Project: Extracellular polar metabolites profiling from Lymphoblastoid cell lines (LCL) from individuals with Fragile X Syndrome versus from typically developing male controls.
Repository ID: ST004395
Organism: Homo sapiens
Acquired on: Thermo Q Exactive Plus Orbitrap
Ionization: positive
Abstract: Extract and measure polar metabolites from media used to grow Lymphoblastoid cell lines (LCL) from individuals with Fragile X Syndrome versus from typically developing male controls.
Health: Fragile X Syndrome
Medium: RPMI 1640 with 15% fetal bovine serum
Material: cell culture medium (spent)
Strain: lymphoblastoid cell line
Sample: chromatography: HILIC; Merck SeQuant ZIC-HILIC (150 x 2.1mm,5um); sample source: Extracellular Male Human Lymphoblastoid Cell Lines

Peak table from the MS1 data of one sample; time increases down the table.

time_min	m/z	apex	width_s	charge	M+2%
0.10	112.089	3.8e4	9	-	-
0.10	184.169	2.7e4	10	-	-
0.13	92.037	4.0e5	35	-	-
0.15	231.206	2.9e4	25	-	-
0.15	319.895	2.8e4	12	-	-
0.15	286.237	2.2e4	10	-	-
0.18	664.456	3.9e4	35	-	-
0.18	187.098	2.8e4	19	-	-
0.18	759.220	2.8e4	44	-	-
0.20	71.050	2.4e4	6	-	-
0.22	206.067	3.3e4	107	-	-
0.25	306.181	2.7e4	10	-	-
0.25	214.108	2.5e4	9	-	-
0.25	198.112	2.1e4	10	-	-
0.25	152.118	2.1e4	23	-	-
0.27	114.104	3.9e4	35	-	-
0.27	198.185	3.1e4	28	-	-
0.27	152.107	2.4e4	12	-	-
0.27	168.065	2.0e4	16	-	-
0.30	140.143	3.1e4	50	-	-
0.30	154.159	2.5e4	26	-	-
0.32	152.143	3.5e4	23	-	-
0.32	156.113	3.2e4	61	-	-
0.32	138.128	3.1e4	60	-	-
0.32	116.053	2.6e4	13	-	-
0.35	186.112	3.0e4	20	-	-
0.35	685.201	2.7e4	10	-	-
0.35	148.112	2.1e4	9	-	-
0.37	526.476	2.3e4	22	-	-
0.37	194.129	2.2e4	12	-	-
0.39	145.985	3.7e4	16	-	-
0.39	127.073	2.6e4	31	-	-
0.42	218.211	3.3e4	66	-	-
0.42	121.040	2.8e4	15	-	-
0.44	158.129	2.2e4	12	-	-
0.47	174.007	2.5e4	25	-	-
0.47	196.064	2.4e4	28	-	-
0.47	197.103	2.1e4	15	-	-
0.49	130.154	8.0e4	25	-	-
0.49	197.128	3.3e4	74	-	-
0.49	312.362	3.1e4	31	-	-
0.49	111.075	3.0e4	26	-	-
0.49	227.175	2.6e4	16	-	-
0.49	259.201	2.6e4	22	-	-
0.49	170.129	2.5e4	19	-	-
0.49	183.088	2.1e4	9	-	-
0.49	209.128	2.1e4	12	-	-
0.52	154.053	3.1e4	13	-	-
0.52	878.812	2.4e4	15	-	-
0.54	253.923	2.6e4	25	-	-
0.56	344.227	2.8e4	26	-	-
0.59	285.334	2.9e4	10	-	-
0.59	228.123	2.6e4	35	-	-
0.61	187.098	2.9e4	18	-	-
0.61	134.096	2.1e4	13	-	-
0.64	232.169	2.5e4	53	-	-
0.64	201.160	2.4e4	10	-	-
0.66	88.073	3.1e4	32	-	-
0.66	436.341	3.0e4	18	-	-
0.66	154.123	2.8e4	90	-	-
0.66	121.040	2.8e4	76	-	-
0.69	182.118	2.9e4	16	-	-
0.69	220.169	2.5e4	10	-	-
0.69	296.045	2.3e4	26	-	-
0.71	130.155	1.1e5	23	-	-
0.71	76.076	3.5e4	107	-	-
0.71	206.139	3.1e4	66	-	-
0.71	174.112	2.2e4	15	-	-
0.73	168.946	4.1e4	102	-	-
0.73	198.112	2.9e4	16	-	-
0.73	168.175	2.5e4	15	-	-
0.73	105.070	2.2e4	16	-	-
0.76	179.118	3.0e4	47	-	-
0.76	188.129	2.9e4	20	-	-
0.76	83.050	2.8e4	37	-	-
0.76	163.086	2.3e4	34	-	-
0.78	130.163	6.5e4	38	-	-
0.78	130.166	4.3e4	34	-	-
0.78	114.104	2.7e4	13	-	-
0.78	133.086	2.6e4	23	-	-
0.81	194.905	3.2e4	102	-	-
0.81	88.051	2.7e4	7	-	-
0.81	312.362	2.7e4	19	-	-
0.81	369.383	2.0e4	13	-	-
0.83	211.108	3.0e4	50	-	-
0.83	160.983	2.8e4	32	-	-
0.86	83.061	3.9e5	36	1	-
0.86	130.154	9.4e4	41	-	-
0.86	147.065	2.9e4	13	-	-
0.86	225.123	2.9e4	61	-	-
0.86	175.131	2.9e4	55	-	-
0.86	231.206	2.8e4	71	-	-
0.86	214.108	2.8e4	7	-	-
0.86	551.550	2.6e4	13	-	-
0.86	259.201	2.4e4	28	-	-
0.86	215.175	2.3e4	12	-	-
0.88	360.362	2.9e4	25	-	-
0.88	154.053	2.9e4	18	-	-
0.88	160.097	2.9e4	22	-	-
0.88	139.061	2.8e4	57	-	-
0.88	227.175	2.8e4	69	-	-
0.88	170.081	2.5e4	18	-	-
0.91	232.118	3.2e4	9	-	-
0.91	168.138	3.0e4	47	-	-
0.91	150.077	1.9e4	13	-	-
0.93	131.165	3.3e4	7	-	-
0.93	183.088	3.0e4	23	-	-
0.95	88.078	7.9e4	13	-	-
0.95	132.150	4.0e4	85	-	-
0.95	902.813	3.1e4	58	-	-
0.95	185.128	2.6e4	22	-	-
0.98	283.175	3.0e4	70	-	-
0.98	154.134	2.7e4	12	-	-
0.98	226.180	2.5e4	34	-	-
0.98	149.096	2.5e4	13	-	-
0.98	253.923	2.3e4	13	-	-
0.98	116.962	2.2e4	22	-	-
1.00	234.917	6.2e4	96	-	-
1.00	160.109	4.9e4	64	-	-
1.00	174.149	3.3e4	34	-	-
1.00	285.334	2.9e4	28	-	-
1.00	685.201	2.2e4	15	-	-
1.00	203.183	2.1e4	41	-	-
1.03	204.124	3.6e4	64	-	-
1.03	224.881	3.6e4	102	-	-
1.03	388.253	2.9e4	25	-	-
1.03	198.185	2.6e4	18	-	-
1.03	184.133	2.5e4	19	-	-
1.03	850.782	2.5e4	13	-	-
1.03	344.227	2.5e4	13	-	-
1.03	111.075	1.9e4	6	-	-
1.05	234.185	3.3e4	107	-	-
1.05	220.119	3.1e4	96	-	-
1.05	230.175	2.2e4	12	-	-
1.08	155.997	2.6e4	13	-	-
1.08	209.103	2.4e4	16	-	-
1.08	164.143	2.4e4	22	-	-
1.10	274.910	5.1e4	99	-	-
1.10	186.196	3.1e4	13	-	-
1.10	150.027	3.0e4	13	-	-
1.10	71.050	2.5e4	15	-	-
1.10	199.108	2.5e4	18	-	-
1.10	492.404	2.4e4	51	-	-
1.10	133.063	2.1e4	18	-	-
1.10	172.146	1.8e4	9	-	-
1.12	207.017	4.2e4	63	-	-
1.12	429.278	3.2e4	45	-	-
1.12	208.133	3.2e4	89	-	-
1.12	163.123	2.7e4	51	-	-
1.12	878.813	2.7e4	28	-	-
1.12	198.112	2.6e4	16	-	-
1.12	186.149	2.5e4	7	-	-
1.12	475.315	2.1e4	25	-	-
1.12	170.129	2.0e4	7	-	-
1.15	184.169	3.1e4	92	-	-
1.15	152.093	2.9e4	34	-	-
1.15	253.923	2.5e4	18	-	-
1.15	182.129	2.2e4	10	-	-
1.17	71.069	3.2e4	61	-	-
1.17	286.237	2.7e4	9	-	-
1.17	150.112	2.7e4	12	-	-
1.17	166.123	2.3e4	19	-	-
1.20	88.051	3.1e4	36	-	-
1.20	113.112	2.6e4	12	-	-
1.20	219.174	2.1e4	12	-	-
1.20	191.129	2.0e4	7	-	-
1.20	176.894	1.9e4	23	-	-
1.22	187.098	3.7e4	22	-	-
1.22	188.129	3.2e4	64	-	-
1.22	448.363	2.3e4	13	-	-
1.22	140.071	2.2e4	10	-	-
1.25	88.078	6.7e4	10	-	-
1.25	86.084	3.0e4	47	-	-
1.25	155.047	2.9e4	44	-	-
1.25	133.076	2.5e4	34	-	-
1.25	158.129	2.4e4	18	-	-
1.27	319.895	3.3e4	85	-	-
1.29	526.477	2.5e4	26	-	-
1.32	241.179	2.7e4	35	-	-
1.32	360.362	2.3e4	23	-	-
1.32	105.111	2.0e4	12	-	-
1.34	168.157	4.6e4	19	-	-
1.34	169.170	3.4e4	36	-	-
1.34	114.104	3.1e4	9	-	-
1.34	161.107	2.8e4	20	-	-
1.34	191.085	2.7e4	13	-	-
1.34	230.248	2.6e4	45	-	-
1.34	144.113	2.6e4	9	-	-
1.34	208.181	2.2e4	31	-	-
1.34	137.090	1.8e4	9	-	-
1.37	164.107	3.4e4	36	-	-
1.37	183.113	3.2e4	42	-	-
1.37	79.022	3.0e4	70	-	-
1.37	204.223	2.9e4	31	-	-
1.37	126.077	2.9e4	26	-	-
1.37	314.268	2.4e4	41	-	-
1.37	187.108	1.8e4	13	-	-
1.39	174.131	3.4e4	36	-	-
1.39	83.050	3.3e4	50	-	-
1.39	215.175	2.6e4	22	-	-
1.39	178.086	2.4e4	31	-	-
1.42	186.124	3.1e4	23	-	-
1.42	183.088	2.8e4	12	-	-
1.42	232.119	2.4e4	16	-	-
1.42	160.097	2.4e4	6	-	-
1.44	184.108	3.0e4	34	-	-
1.44	710.516	2.7e4	9	-	-
1.44	198.185	2.5e4	41	-	-
1.44	197.153	2.3e4	6	-	-
1.44	179.118	2.3e4	15	-	-
1.44	133.134	2.1e4	9	-	-
1.44	144.065	2.1e4	16	-	-
1.44	168.138	2.1e4	12	-	-
1.44	107.071	2.0e4	20	-	-
1.46	221.074	2.8e4	38	-	-
1.49	232.169	2.8e4	38	-	-
1.49	89.073	2.4e4	50	-	-
1.51	206.154	1.0e5	55	-	-
1.51	213.159	3.7e4	44	-	-
1.51	876.798	3.2e4	16	-	-
1.51	201.160	2.7e4	23	-	-
1.51	153.113	2.6e4	13	-	-
1.51	685.202	2.3e4	32	-	-
1.54	237.196	3.1e5	61	1	-
1.54	198.124	3.1e4	47	-	-
1.54	207.124	2.7e4	34	-	-
1.54	285.334	2.7e4	12	-	-
1.54	134.096	2.5e4	16	-	-
1.54	140.118	2.1e4	6	-	-
1.56	135.080	3.5e4	20	-	-
1.56	202.207	2.1e4	22	-	-
1.59	425.445	3.2e4	23	-	-
1.59	429.278	2.5e4	34	-	-
1.59	163.086	2.1e4	18	-	-
1.61	215.158	3.2e4	60	-	-
1.61	259.201	2.9e4	20	-	-
1.61	120.102	2.5e4	42	-	-
1.63	172.112	3.8e4	99	-	-
1.63	169.108	3.5e4	45	-	-
1.63	140.069	2.8e4	34	-	-
1.63	215.175	2.2e4	20	-	-
1.63	768.574	2.1e4	13	-	-
1.66	240.170	2.9e4	18	-	-
1.66	133.133	2.6e4	15	-	-
1.66	388.253	2.4e4	28	-	-
1.68	182.190	4.4e4	51	-	-
1.68	180.113	3.8e4	83	-	-
1.68	154.061	3.0e4	36	-	-
1.68	133.105	2.9e4	63	-	-
1.68	218.211	2.6e4	28	-	-
1.71	126.077	2.8e4	19	-	-
1.71	71.069	2.6e4	12	-	-
1.71	140.037	2.1e4	7	-	-
1.71	116.053	2.0e4	7	-	-
1.73	74.099	3.9e4	41	-	-
1.73	152.118	2.5e4	54	-	-
1.73	168.138	2.4e4	19	-	-
1.73	155.996	2.3e4	12	-	-
1.76	216.124	3.5e4	26	-	-
1.76	312.362	3.0e4	26	-	-
1.76	207.124	2.8e4	12	-	-
1.76	197.103	2.6e4	15	-	-
1.76	164.143	2.4e4	15	-	-
1.78	225.123	3.1e4	15	-	-
1.78	198.112	2.8e4	25	-	-
1.78	105.111	2.7e4	15	-	-
1.78	84.064	2.5e4	22	-	-
1.78	232.118	2.1e4	12	-	-
1.81	112.040	2.5e4	15	-	-
1.81	365.206	1.8e4	9	-	-
1.83	206.139	3.3e4	22	-	-
1.83	71.050	3.2e4	32	-	-
1.83	197.128	3.0e4	10	-	-
1.83	145.108	2.9e4	16	-	-
1.83	360.362	2.5e4	18	-	-
1.83	261.121	2.1e4	10	-	-
1.85	371.351	1.4e5	10	-	-
1.85	486.345	1.4e5	9	1	-
1.85	388.378	5.7e4	7	-	-
1.85	133.076	2.3e4	34	-	-
1.88	475.297	1.2e5	9	-	-
1.88	492.323	9.7e4	9	-	-
1.88	805.451	3.7e4	6	-	-
1.88	566.302	3.0e4	7	-	-
1.88	111.075	2.5e4	12	-	-
1.90	74.099	4.7e4	20	-	-
1.90	141.983	3.4e4	79	-	-
1.93	364.341	6.6e4	13	-	-
1.93	489.357	4.3e4	6	-	-
1.93	371.162	3.9e4	6	-	-
1.93	629.300	3.9e4	6	-	-
1.93	344.227	3.2e4	38	-	-
1.95	663.453	2.0e5	13	1	-
1.95	684.202	8.8e4	17	1	36
1.95	680.480	7.2e4	12	1	-
1.95	408.368	5.3e4	12	-	-
1.95	777.231	4.7e4	7	-	-
1.95	531.405	4.1e4	9	-	-
1.97	502.316	3.7e5	12	1	-
1.97	309.159	2.5e5	9	-	-
1.97	371.101	1.7e5	10	1	-
1.97	628.194	1.1e5	9	1	-
1.97	167.034	1.1e5	10	-	-
1.97	554.175	9.8e4	9	1	-
1.97	702.213	9.1e4	9	-	-
1.97	703.213	7.3e4	7	-	-
1.97	670.272	7.2e4	7	-	-
1.97	113.133	6.5e4	7	-	-
1.97	355.070	6.4e4	7	-	-
1.97	463.130	6.4e4	7	-	-
1.97	445.119	6.2e4	9	-	-
1.97	452.394	6.0e4	12	-	-
1.97	121.029	6.0e4	7	-	-
1.97	71.086	6.0e4	9	-	-
1.97	610.183	6.0e4	14	-	-
1.97	337.200	5.9e4	12	-	-
1.97	536.165	5.2e4	7	-	-
1.97	490.316	5.1e4	6	-	-
1.97	413.266	4.8e4	6	-	-
1.97	625.214	4.6e4	9	-	-
1.97	556.343	4.1e4	7	-	-
1.97	561.138	3.8e4	6	-	-
1.97	190.071	3.7e4	7	-	-
2.00	484.189	4.2e5	10	1	-
2.00	529.247	3.6e5	10	1	-
2.00	279.159	3.0e5	12	1	-
2.00	190.050	1.8e5	10	-	-
2.00	431.384	1.6e5	10	-	-
2.00	223.063	1.1e5	9	-	-
2.00	420.331	1.0e5	13	-	-
2.00	399.250	1.0e5	12	-	-
2.00	297.083	9.6e4	9	-	-
2.00	834.599	8.2e4	12	-	-
2.00	299.138	8.1e4	10	-	-
2.00	806.568	8.0e4	12	-	-
2.00	584.262	6.1e4	7	-	-
2.00	352.041	6.0e4	7	-	-
2.00	448.362	5.6e4	12	-	-
2.00	620.436	4.2e4	10	-	-
2.00	161.165	4.1e4	70	-	-
2.00	244.190	3.8e4	13	-	-
2.02	760.584	4.2e5	13	1	16
2.02	585.270	2.2e5	9	1	-
2.02	808.583	1.7e5	12	1	-
2.02	782.568	1.7e5	12	1	-
2.02	758.568	1.3e5	9	1	-
2.02	788.615	1.1e5	13	1	-
2.02	283.168	1.1e5	7	-	-
2.02	547.218	1.1e5	9	-	-
2.02	133.101	1.1e5	20	-	-
2.02	409.179	8.9e4	9	-	-
2.02	836.614	7.6e4	10	-	-
2.02	468.389	7.4e4	10	-	-
2.02	544.326	7.4e4	7	-	-
2.02	482.404	7.3e4	9	-	-
2.02	348.201	7.1e4	9	-	-
2.02	512.415	6.5e4	10	-	-
2.02	576.410	5.9e4	7	-	-
2.02	438.378	5.8e4	10	-	-
2.02	532.384	5.2e4	10	-	-
2.02	556.441	4.9e4	9	-	-
2.02	452.336	4.9e4	9	-	-
2.02	149.096	4.8e4	17	-	-
2.02	570.457	4.1e4	6	-	-
2.02	174.149	3.7e4	42	-	-
2.05	287.148	3.3e5	7	-	-
2.05	332.069	2.8e5	7	-	-
2.05	810.599	2.4e5	13	1	-
2.05	732.552	1.4e5	12	1	-
2.05	786.599	1.4e5	12	1	-
2.05	546.342	1.1e5	9	-	-
2.05	784.583	9.8e4	13	1	-
2.05	369.351	8.3e4	14	-	-
2.05	488.358	7.7e4	10	-	-
2.05	734.568	7.7e4	10	-	-
2.05	532.290	7.5e4	9	-	-
2.05	562.337	7.1e4	9	-	-
2.05	424.363	7.0e4	10	-	-
2.05	358.295	6.1e4	10	-	-
2.05	415.210	6.0e4	6	-	-
2.05	330.263	5.6e4	9	-	-
2.05	526.431	5.2e4	7	-	-
2.05	382.294	5.0e4	7	-	-
2.05	351.180	4.6e4	6	-	-
2.05	356.279	4.5e4	9	-	-
2.05	279.232	4.1e4	10	-	-
2.05	130.032	3.4e4	117	-	-
2.07	505.411	3.2e5	13	1	-
2.07	171.138	1.4e5	16	-	-
2.07	149.060	1.1e5	10	-	-
2.07	460.269	9.4e4	9	-	-
2.07	105.070	8.1e4	12	-	-
2.07	466.299	8.0e4	9	-	-
2.07	388.342	7.1e4	29	-	-
2.07	396.237	6.9e4	6	-	-
2.07	381.148	6.3e4	6	-	-
2.07	398.240	6.3e4	13	-	-
2.07	434.312	5.1e4	6	-	-
2.07	360.310	5.0e4	7	-	-
2.07	340.284	4.8e4	12	-	-
